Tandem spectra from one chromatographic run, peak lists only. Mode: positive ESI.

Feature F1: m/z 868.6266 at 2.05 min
860.654,100.0%;184.081,18.3%;727.592,13.9%

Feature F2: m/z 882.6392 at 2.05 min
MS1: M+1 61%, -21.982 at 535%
882.636,100.0%;184.077,36.3%;823.552,3.6%;868.696,3.6%;727.603,2.9%;523.497,2.1%

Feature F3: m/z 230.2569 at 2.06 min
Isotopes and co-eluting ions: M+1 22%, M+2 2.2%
230.258,100.0%;57.072,42.6%;44.050,27.2%;212.247,23.8%;43.058,17.6%;71.090,17.6%;62.061,13.2%;41.041,8.8%;58.066,8.8%;85.105,8.8%;62.949,4.4%;69.071,4.4%;102.016,4.4%;103.135,4.4%;114.009,4.4%;122.039,4.4%;130.873,4.4%;167.882,4.4%

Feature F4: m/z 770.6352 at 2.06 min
184.077,100.0%;629.572,29.4%;711.454,9.2%

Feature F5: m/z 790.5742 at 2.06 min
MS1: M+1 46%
649.546,100.0%;184.081,18.4%;770.599,5.1%

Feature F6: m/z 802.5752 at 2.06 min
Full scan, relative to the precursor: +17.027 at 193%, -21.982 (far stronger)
649.539,100.0%;802.587,66.8%;184.079,41.0%;790.631,19.6%;743.478,11.3%;185.083,5.8%;619.500,5.8%

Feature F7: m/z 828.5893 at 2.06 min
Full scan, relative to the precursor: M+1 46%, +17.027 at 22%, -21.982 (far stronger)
828.593,100.0%;184.079,21.5%;802.587,16.3%;769.511,16.1%;743.470,5.6%;645.501,4.4%;619.510,3.3%;661.542,2.2%;784.636,2.2%;826.002,2.2%;86.101,1.1%;87.061,1.1%;138.870,1.1%;143.029,1.1%;185.076,1.1%;326.067,1.1%;356.880,1.1%;400.218,1.1%

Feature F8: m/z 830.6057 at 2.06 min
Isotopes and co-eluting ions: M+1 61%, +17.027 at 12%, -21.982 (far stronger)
830.601,100.0%;184.081,24.1%;771.516,5.3%;828.589,4.7%;647.524,2.6%

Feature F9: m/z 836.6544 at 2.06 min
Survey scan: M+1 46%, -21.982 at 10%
836.651,100.0%;184.079,32.4%;830.605,2.3%

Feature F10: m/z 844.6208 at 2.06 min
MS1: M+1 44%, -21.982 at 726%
836.651,100.0%;184.079,13.7%;703.585,5.5%

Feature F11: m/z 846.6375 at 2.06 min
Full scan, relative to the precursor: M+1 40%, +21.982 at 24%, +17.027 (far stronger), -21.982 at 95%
846.648,100.0%;184.081,57.9%;703.593,15.6%;787.485,15.5%;705.592,13.4%;844.638,13.4%;767.329,4.0%;785.499,4.0%;828.577,4.0%

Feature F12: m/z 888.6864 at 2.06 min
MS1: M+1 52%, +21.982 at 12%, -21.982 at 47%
888.696,100.0%;184.079,42.8%;850.661,7.3%

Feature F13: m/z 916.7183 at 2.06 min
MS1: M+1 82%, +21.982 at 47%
888.688,100.0%;916.711,54.9%;184.077,33.1%

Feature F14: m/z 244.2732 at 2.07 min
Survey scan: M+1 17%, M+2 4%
81.072,100.0%;83.090,96.0%;95.087,86.8%;97.103,80.6%;121.104,77.8%;93.076,65.6%;55.057,64.1%;57.071,52.4%;69.069,52.4%;107.088,52.4%;111.081,52.4%;130.074,52.4%;163.154,52.4%;71.087,41.9%;79.056,41.9%;180.185,41.9%;244.273,41.9%;67.055,31.4%

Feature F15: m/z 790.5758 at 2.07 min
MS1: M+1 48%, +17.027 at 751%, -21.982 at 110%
649.545,100.0%;184.079,8.7%

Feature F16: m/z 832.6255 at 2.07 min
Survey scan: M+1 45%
832.623,100.0%;184.081,39.5%

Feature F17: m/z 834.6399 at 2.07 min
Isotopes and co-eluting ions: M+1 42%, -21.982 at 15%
834.639,100.0%;184.081,45.5%;832.627,10.9%

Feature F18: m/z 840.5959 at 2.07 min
834.639,100.0%;184.079,24.9%

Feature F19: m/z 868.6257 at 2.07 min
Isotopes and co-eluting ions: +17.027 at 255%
848.648,100.0%;727.595,46.2%;184.079,24.3%;789.524,7.1%;688.181,4.7%;707.646,4.7%;851.619,4.7%

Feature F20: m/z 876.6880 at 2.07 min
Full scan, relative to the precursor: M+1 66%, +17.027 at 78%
876.691,100.0%;184.081,51.7%;868.712,18.6%;727.614,15.3%;383.887,4.9%;550.420,4.9%;73.915,2.5%;173.064,2.5%;185.072,2.5%;198.863,2.5%;208.155,2.5%;221.106,2.5%;275.045,2.5%;284.717,2.5%;368.948,2.5%;396.890,2.5%;419.783,2.5%;433.978,2.5%

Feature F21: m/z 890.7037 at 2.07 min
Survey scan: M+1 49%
890.699,100.0%;184.079,37.7%;876.666,3.5%

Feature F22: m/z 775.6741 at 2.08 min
184.081,100.0%;185.083,20.5%;771.620,10.8%

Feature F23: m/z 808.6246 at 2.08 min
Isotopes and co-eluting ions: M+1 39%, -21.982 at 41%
808.621,100.0%;184.081,57.5%

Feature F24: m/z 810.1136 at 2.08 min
184.079,100.0%;185.081,5.4%

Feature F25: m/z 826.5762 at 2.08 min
810.636,100.0%;184.079,44.5%;809.620,24.6%

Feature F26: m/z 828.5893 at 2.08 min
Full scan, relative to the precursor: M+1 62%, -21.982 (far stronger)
828.597,100.0%;769.502,22.5%;184.079,8.5%;645.518,8.5%;826.660,5.8%;146.984,2.8%;86.099,2.1%;767.511,2.1%;185.079,1.4%;382.039,1.4%;515.384,1.4%;687.661,1.4%;709.445,1.4%

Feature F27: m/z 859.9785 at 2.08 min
828.589,100.0%;184.079,82.1%;769.521,14.1%;645.504,7.9%

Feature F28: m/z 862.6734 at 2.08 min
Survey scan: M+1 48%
862.670,100.0%;184.081,29.5%

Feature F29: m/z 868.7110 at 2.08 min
862.670,100.0%;184.081,15.0%

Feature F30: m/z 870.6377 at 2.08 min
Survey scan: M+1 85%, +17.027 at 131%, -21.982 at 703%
729.613,100.0%;870.647,73.3%;727.584,37.3%;868.720,37.3%;184.085,22.4%;133.106,14.9%;811.489,14.9%;824.968,14.9%;102.022,7.5%;193.787,7.5%;243.755,7.5%;257.010,7.5%;269.231,7.5%;299.695,7.5%;327.830,7.5%;368.789,7.5%;390.093,7.5%;400.111,7.5%

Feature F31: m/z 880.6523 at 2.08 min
184.077,100.0%;729.602,80.0%;870.626,80.0%;870.755,60.0%;782.621,40.0%;862.621,40.0%;60.071,20.0%;104.111,20.0%;142.858,20.0%;240.903,20.0%;282.726,20.0%;408.239,20.0%;429.464,20.0%;454.966,20.0%;469.264,20.0%;496.237,20.0%;525.405,20.0%;594.409,20.0%

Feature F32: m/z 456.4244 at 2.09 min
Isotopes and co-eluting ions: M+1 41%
85.033,100.0%;60.078,33.3%;129.069,33.3%;136.998,33.3%;168.210,33.3%;185.141,33.3%;283.107,33.3%;306.194,33.3%;333.904,33.3%;358.203,33.3%;360.246,33.3%;362.423,33.3%;365.388,33.3%;392.905,33.3%;397.358,33.3%;440.375,33.3%;453.501,33.3%;58.000,28.6%

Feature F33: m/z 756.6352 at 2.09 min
184.079,100.0%

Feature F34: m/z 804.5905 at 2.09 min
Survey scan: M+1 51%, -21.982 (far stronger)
804.590,100.0%;184.079,44.0%;796.617,8.8%;745.502,3.7%

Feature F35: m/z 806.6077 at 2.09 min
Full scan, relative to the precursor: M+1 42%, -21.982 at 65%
806.604,100.0%;184.081,59.4%;804.582,3.4%

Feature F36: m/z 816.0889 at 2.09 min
806.600,100.0%;184.081,17.5%

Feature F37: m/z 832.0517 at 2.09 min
184.079,100.0%;816.665,10.6%;815.690,9.7%;772.542,6.4%;86.096,4.8%;675.553,4.8%;773.550,4.8%

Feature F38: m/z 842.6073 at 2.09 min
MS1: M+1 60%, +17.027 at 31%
701.577,100.0%;832.627,24.6%;184.081,20.9%;415.334,5.1%;783.459,4.1%

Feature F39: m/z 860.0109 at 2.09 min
184.081,100.0%;701.577,55.8%;842.690,15.8%;262.059,9.5%;86.101,6.4%;203.187,6.4%;676.562,6.4%;801.555,6.4%

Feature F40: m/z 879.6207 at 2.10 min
860.653,100.0%;184.087,66.5%;86.097,26.6%;197.007,26.6%;324.817,26.6%;758.609,26.6%;780.578,26.6%;781.588,26.6%;796.177,26.6%;800.533,26.6%;849.631,26.6%;859.643,26.6%;861.618,26.6%;174.853,13.3%;185.081,13.3%;210.959,13.3%;212.892,13.3%;228.993,13.3%

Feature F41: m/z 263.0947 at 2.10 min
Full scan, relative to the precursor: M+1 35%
86.005,100.0%;132.015,80.0%;158.087,60.0%;174.041,60.0%;143.078,40.0%;144.088,40.0%;58.995,20.0%;72.053,20.0%;88.986,20.0%;100.025,20.0%;117.062,20.0%;118.066,20.0%;130.075,20.0%;145.999,20.0%;159.080,20.0%;168.872,20.0%;192.026,20.0%;195.929,20.0%

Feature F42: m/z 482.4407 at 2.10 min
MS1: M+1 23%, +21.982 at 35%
482.446,100.0%;85.030,38.0%;150.024,38.0%;52.024,19.0%;60.079,19.0%;127.151,19.0%;130.160,19.0%;132.085,19.0%;194.941,19.0%;231.253,19.0%;255.730,19.0%;269.180,19.0%;304.379,19.0%;306.853,19.0%;311.273,19.0%;331.696,19.0%;358.198,19.0%;388.793,19.0%

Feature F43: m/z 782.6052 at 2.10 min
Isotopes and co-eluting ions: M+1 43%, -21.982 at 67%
782.602,100.0%;184.081,71.5%

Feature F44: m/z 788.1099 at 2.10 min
782.602,100.0%;184.081,88.0%;185.081,7.9%

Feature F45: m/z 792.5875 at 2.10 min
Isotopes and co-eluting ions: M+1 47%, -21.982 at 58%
651.560,100.0%;184.079,39.5%;792.592,32.0%;788.640,26.4%;787.642,23.1%

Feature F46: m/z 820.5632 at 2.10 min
651.560,100.0%;679.592,52.2%;792.580,43.9%;184.081,43.6%;761.473,5.9%;185.085,4.3%;650.548,4.3%

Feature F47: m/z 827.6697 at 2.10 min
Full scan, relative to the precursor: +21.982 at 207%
827.679,100.0%;184.081,91.9%;820.606,85.8%;679.603,71.7%;768.532,23.3%;185.081,17.5%;761.496,17.5%;809.568,17.5%;316.047,11.7%;385.971,11.7%;604.248,11.7%;626.198,11.7%;644.494,11.7%;686.615,11.7%;729.795,11.7%;816.392,11.7%;232.989,5.8%;244.096,5.8%

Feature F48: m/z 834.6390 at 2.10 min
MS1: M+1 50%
834.635,100.0%;184.081,44.2%

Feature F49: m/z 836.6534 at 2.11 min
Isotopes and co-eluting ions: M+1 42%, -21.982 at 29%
836.654,100.0%;184.081,44.4%;834.635,11.1%

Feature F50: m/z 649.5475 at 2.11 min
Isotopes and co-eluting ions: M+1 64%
649.546,100.0%;184.081,13.5%;95.088,10.1%;91.057,6.7%;109.105,6.7%;121.109,6.7%;131.092,6.7%;81.070,3.4%;104.106,3.4%;117.076,3.4%;133.109,3.4%;135.139,3.4%;143.090,3.4%;145.109,3.4%;149.142,3.4%;157.096,3.4%;159.121,3.4%;161.104,3.4%

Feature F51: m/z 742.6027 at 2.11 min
601.547,100.0%;184.081,87.5%;742.593,45.3%;649.567,4.5%;683.485,4.0%

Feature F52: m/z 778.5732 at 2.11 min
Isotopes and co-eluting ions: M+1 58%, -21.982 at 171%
778.574,100.0%;184.079,90.9%;627.557,9.5%;768.591,8.1%

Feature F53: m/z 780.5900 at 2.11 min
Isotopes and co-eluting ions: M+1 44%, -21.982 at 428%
780.587,100.0%;184.081,58.6%

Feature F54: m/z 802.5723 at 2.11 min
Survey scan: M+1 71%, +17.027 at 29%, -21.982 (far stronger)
780.583,100.0%;184.081,32.1%;802.571,9.0%

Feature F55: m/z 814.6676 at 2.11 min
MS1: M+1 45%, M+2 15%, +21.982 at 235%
814.664,100.0%;184.081,63.5%;802.595,2.6%

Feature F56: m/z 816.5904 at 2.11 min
814.664,100.0%;184.077,44.0%;185.085,11.9%;675.561,10.0%

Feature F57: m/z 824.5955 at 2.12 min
824.598,100.0%;184.079,38.2%;765.508,17.2%;816.667,10.8%;683.607,6.4%;162.964,3.2%;185.082,3.2%;675.576,3.2%;86.097,2.4%;170.045,1.6%;186.091,1.6%;201.103,1.6%;597.508,1.6%;641.516,1.6%;801.620,1.6%;806.617,1.6%;822.009,1.6%

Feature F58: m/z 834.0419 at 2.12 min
184.079,100.0%;824.598,5.5%

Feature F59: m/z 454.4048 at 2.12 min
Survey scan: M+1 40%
454.400,100.0%;85.030,51.1%;230.256,38.3%;50.044,25.5%;60.081,12.8%;62.060,12.8%;82.062,12.8%;133.011,12.8%;144.098,12.8%;172.949,12.8%;197.939,12.8%;200.130,12.8%;205.965,12.8%;215.133,12.8%;227.972,12.8%;259.989,12.8%;267.056,12.8%;314.358,12.8%

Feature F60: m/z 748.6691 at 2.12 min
184.081,100.0%;185.082,11.6%;186.087,5.0%

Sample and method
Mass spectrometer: ABI Sciex 6600 TripleTOF
Study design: Untargeted metabolomics of MCF-7 breast cancer cells comparing control cells with YEATS4 knockdown cells. The study tests how this histone crotonylation reader affects fatty acid metabolism. Pooled QC samples were also run.
Preparation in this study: Cells extracted with acetonitrile:methanol:water 2:2:1 with labeled internal standards, homogenized, sonicated, dried, reconstituted in 50% acetonitrile; HILIC (BEH Amide) UPLC with TripleTOF 6600 IDA, positive mode.
Run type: pooled QC
Sample: chromatography: Reversed phase; ACQUITY UPLC BEH Amide (100 x 2.1mm,1.7um); treatment: quality control; material: Breast cancer cells
Dataset: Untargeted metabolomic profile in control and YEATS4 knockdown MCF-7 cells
